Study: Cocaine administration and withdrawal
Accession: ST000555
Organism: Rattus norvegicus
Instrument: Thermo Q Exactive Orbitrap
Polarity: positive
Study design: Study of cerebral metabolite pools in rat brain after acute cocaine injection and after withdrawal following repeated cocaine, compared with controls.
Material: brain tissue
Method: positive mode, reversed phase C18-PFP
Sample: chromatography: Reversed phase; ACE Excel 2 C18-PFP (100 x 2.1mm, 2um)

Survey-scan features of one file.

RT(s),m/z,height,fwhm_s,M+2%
376,101.2,1.2e5,3,-
376,208.0,5.6e4,10,-
376,524.2,3.7e4,7,-
376,198.9,1.4e5,18,-
376,172.2,7.9e4,4,-
376,206.1,5.7e4,5,-
376,174.1,5.1e4,5,-
377,203.0,4.2e4,9,-
377,298.9,3.5e4,3,-
377,198.1,1.0e5,18,-
377,200.9,7.1e4,20,-
377,200.1,4.1e4,10,-
377,252.1,3.4e4,9,-
378,165.0,9.5e4,29,-
378,216.2,5.6e4,7,-
378,124.3,5.4e4,14,-
378,220.1,5.4e4,9,-
378,202.0,4.7e4,13,-
378,223.2,4.4e4,25,-
378,128.2,3.8e4,17,-
378,123.2,3.8e4,9,-
378,300.0,3.2e4,6,-
378,196.8,1.4e5,12,-
378,127.2,1.1e5,15,-
378,212.0,5.3e4,18,-
378,221.2,4.9e4,9,-
378,268.2,4.4e4,4,-
378,296.0,3.7e4,5,-
379,164.1,1.0e5,20,-
379,96.0,1.0e5,5,-
379,295.0,5.3e4,4,-
379,194.0,8.2e4,16,-
379,193.2,3.7e4,15,-
381,188.0,4.0e4,6,-
381,95.6,5.0e4,8,-
382,209.8,1.3e5,32,-
382,224.0,4.4e4,23,-
383,96.1,7.1e4,4,-
392,96.2,4.2e4,5,-
392,211.0,3.8e4,35,-
